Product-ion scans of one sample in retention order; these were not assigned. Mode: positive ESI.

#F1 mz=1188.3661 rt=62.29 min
251.1632, 0.06
267.0134, 0.10
281.0402, 0.29
299.1202, 0.08
341.0999, 0.32
355.0870, 0.98
371.2015, 0.15
429.1630, 1.00
445.1711, 0.23
503.1437, 0.43
519.0953, 0.10
577.1732, 0.11
651.2108, 0.18
1065.3733, 0.07
1110.5616, 0.09
1111.4219, 0.53
1125.4388, 0.58
1169.9779, 0.06

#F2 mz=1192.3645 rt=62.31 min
325.0594, 0.28
343.0557, 0.23
355.1382, 0.89
356.1645, 0.33
357.0622, 0.58
358.0503, 0.25
359.2062, 0.28
371.1780, 0.22
429.2173, 0.43
430.1047, 0.69
431.0818, 0.50
432.1292, 0.41
433.1774, 0.29
447.1773, 0.23
503.1717, 0.25
506.1718, 0.31
1115.2928, 1.00
1129.3965, 0.36

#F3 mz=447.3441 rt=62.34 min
99.0517, 0.16
141.0707, 0.70
148.9626, 0.06
289.0511, 1.00
307.1393, 0.33
431.1927, 0.04

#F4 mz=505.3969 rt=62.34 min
221.1472, 0.05
281.0766, 0.28
282.0521, 0.28
283.0363, 0.46
341.2099, 0.06
343.0844, 0.08
417.1650, 0.29
418.1889, 0.06
424.4055, 0.06
431.4847, 0.08
447.4603, 0.09
459.5122, 0.08
460.3278, 0.37
469.4492, 0.06
486.8102, 0.20
487.5106, 1.00
488.5036, 0.13
489.2258, 0.09

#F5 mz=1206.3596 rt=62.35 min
580.6244, 0.21
770.3829, 0.15
807.2257, 0.20
825.9297, 0.22
838.8015, 0.16
928.8436, 0.21
973.5237, 0.17
987.8300, 0.16
1007.2966, 0.26
1024.1832, 0.17
1064.3163, 0.20
1094.1388, 0.17
1117.9485, 0.15
1162.0634, 0.15
1172.3624, 0.20
1188.2262, 1.00
1188.9924, 0.45
1191.4158, 0.16

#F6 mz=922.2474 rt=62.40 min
207.0386, 0.08
237.0568, 1.00
280.9709, 0.07
311.1313, 0.17
354.8974, 0.10
371.0178, 0.15
385.1390, 0.07
429.1086, 0.14
445.0705, 0.12
459.1788, 0.10
519.2383, 0.06
533.2390, 0.06
607.1548, 0.13
836.8311, 0.08
837.7322, 0.19
862.7800, 0.06
903.7426, 0.08
904.8131, 0.10

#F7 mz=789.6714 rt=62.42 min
184.0284, 1.00
184.9562, 0.13
771.7455, 0.10

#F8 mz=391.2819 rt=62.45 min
113.0707, 0.30
148.9780, 0.88
166.9501, 0.20
261.1189, 0.19
279.0876, 1.00
373.3166, 0.10

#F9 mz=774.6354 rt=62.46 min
184.0391, 1.00
390.3089, 0.06
633.6636, 0.70
650.6844, 0.07
731.6304, 0.14
756.7516, 0.06

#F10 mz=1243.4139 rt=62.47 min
494.4886, 0.36
826.5568, 0.39
870.9043, 0.47
929.7941, 0.29
930.4435, 0.36
958.0911, 0.29
999.1569, 0.34
1013.0292, 0.27
1031.8955, 0.31
1150.4688, 0.31
1154.2848, 0.42
1170.1771, 0.34
1184.0037, 0.91
1185.0161, 0.38
1186.0780, 0.49
1208.4238, 0.33
1226.1730, 1.00
1227.3904, 0.42

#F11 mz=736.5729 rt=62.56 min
124.9991, 0.06
184.0722, 1.00
185.0759, 0.25
186.0766, 0.11

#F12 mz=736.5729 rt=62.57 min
184.0138, 1.00
185.0425, 0.30
186.0460, 0.12
612.6487, 0.07
691.5699, 0.10

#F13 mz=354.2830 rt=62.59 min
103.0649, 1.00
175.0551, 0.70
336.3828, 0.09
337.2453, 0.32

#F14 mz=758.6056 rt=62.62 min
184.0387, 0.24
280.9956, 0.07
339.3071, 0.08
364.2698, 0.49
367.3299, 0.27
369.3323, 0.04
390.2750, 0.16
392.2839, 1.00
392.9985, 0.04
395.3437, 0.18
420.3263, 0.43
503.1182, 0.07
617.6415, 0.08
698.5516, 0.05
699.6355, 0.09
740.6378, 0.35

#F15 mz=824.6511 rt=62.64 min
184.0359, 0.69
641.6308, 0.04
683.6523, 1.00
764.6490, 0.32
765.6262, 0.32

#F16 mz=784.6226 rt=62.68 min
95.0851, 0.06
109.1006, 0.05
146.9810, 0.49
184.0721, 1.00
185.0759, 0.05
207.9966, 0.04
292.2984, 0.04
339.2876, 0.07
390.2747, 0.06
393.3340, 0.14
395.3497, 0.29
579.5302, 0.20
601.5122, 0.19

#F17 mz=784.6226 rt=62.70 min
184.0023, 0.10
364.2769, 0.06
390.2911, 0.58
392.2946, 0.28
393.3229, 0.12
395.3622, 0.15
420.3455, 0.06
446.3406, 0.16
599.5930, 0.05
601.6007, 0.13
643.6763, 0.18
724.6606, 0.12
725.5732, 1.00
766.7245, 0.19

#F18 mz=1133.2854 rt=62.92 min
251.0123, 0.23
267.0259, 0.42
280.9588, 0.41
341.0082, 0.52
342.0179, 0.29
355.1159, 1.00
356.0903, 0.65
357.1335, 0.39
371.1304, 0.92
372.0880, 0.39
373.1104, 0.49
429.1077, 0.38
430.2170, 0.25
431.1812, 0.35
432.2011, 0.27
445.0900, 0.59
446.1927, 0.46
447.1570, 0.37

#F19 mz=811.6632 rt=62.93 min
184.0221, 0.19
627.6233, 0.04
628.6382, 0.05
670.7139, 0.09
750.7665, 0.05
751.7123, 0.74
752.6279, 1.00
793.7002, 0.06

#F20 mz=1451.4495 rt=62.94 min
623.2908, 0.27
718.4789, 0.35
725.5894, 0.21
754.4672, 0.27
756.7592, 0.48
821.6959, 0.52
836.0162, 0.34
844.5454, 0.32
873.2350, 0.51
1177.8785, 0.25
1187.6245, 0.24
1266.6333, 0.31
1272.1407, 0.30
1370.2262, 0.32
1378.4430, 0.25
1394.2380, 0.20
1420.2358, 0.30
1434.3337, 1.00

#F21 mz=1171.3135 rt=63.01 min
810.7562, 0.12
823.3396, 0.13
828.9583, 0.12
835.7958, 0.26
837.9629, 0.16
838.9017, 0.12
863.6166, 0.15
886.8123, 0.15
1010.8151, 0.14
1030.8948, 0.12
1097.8170, 0.14
1121.8695, 0.19
1126.2688, 0.21
1127.0281, 1.00
1136.3099, 0.11
1138.1698, 0.13
1154.1586, 0.14
1155.1877, 0.42

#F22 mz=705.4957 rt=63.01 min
184.0721, 0.09
327.0764, 1.00
453.2165, 0.81
579.3565, 0.42
705.4960, 0.10

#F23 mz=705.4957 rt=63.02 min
453.2867, 0.11
579.3921, 1.00
580.1119, 0.06

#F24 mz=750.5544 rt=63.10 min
146.9810, 0.06
184.0722, 0.56
185.0759, 0.12
186.0765, 0.04
453.2165, 0.15
579.3565, 0.49
626.5804, 0.23
705.4965, 1.00

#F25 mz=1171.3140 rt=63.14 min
557.3889, 0.14
569.4447, 0.11
835.7753, 0.21
836.8033, 0.31
837.8809, 0.15
872.8917, 0.14
1051.0239, 0.11
1052.0695, 0.16
1054.1508, 0.18
1069.1332, 0.12
1084.3275, 0.15
1108.0223, 0.22
1111.1764, 0.24
1112.2075, 0.22
1113.1171, 0.13
1125.9365, 1.00
1153.2787, 0.65
1154.3007, 0.21

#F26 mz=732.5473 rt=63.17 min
184.0438, 1.00
364.2767, 0.14
369.3755, 0.05
392.3181, 0.04
420.3481, 0.07
591.6572, 0.10
714.7313, 0.08

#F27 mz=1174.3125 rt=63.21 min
727.6718, 0.43
780.8997, 0.52
787.0073, 0.54
795.9128, 0.36
835.8429, 0.42
840.7950, 0.46
842.1156, 0.45
890.6526, 0.41
899.9315, 0.44
922.6281, 0.35
1034.0099, 0.42
1043.1497, 0.35
1112.3010, 0.36
1114.2988, 0.73
1129.2042, 0.41
1139.0012, 0.73
1156.1973, 1.00
1157.2091, 0.43

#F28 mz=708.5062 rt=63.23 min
184.0721, 0.24
185.0758, 0.06
439.2010, 0.06
455.2239, 0.04
495.2629, 0.69
551.3248, 1.00
581.3636, 0.06
582.3662, 0.06
607.3872, 0.56
663.4492, 0.11
708.5079, 0.08

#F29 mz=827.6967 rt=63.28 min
184.0126, 1.00
686.6959, 0.24
767.7010, 0.17
768.6545, 0.15
769.6542, 0.04
783.6177, 0.04
808.8972, 0.05
809.8070, 0.34

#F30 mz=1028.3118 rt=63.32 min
163.0597, 0.05
223.0618, 0.06
237.0777, 1.00
238.0782, 0.24
239.0743, 0.15
311.0951, 0.04

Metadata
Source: Mus musculus
MS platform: LTQ Orbitrap Velos Pro
Material: lung
Time: 4 days
Method: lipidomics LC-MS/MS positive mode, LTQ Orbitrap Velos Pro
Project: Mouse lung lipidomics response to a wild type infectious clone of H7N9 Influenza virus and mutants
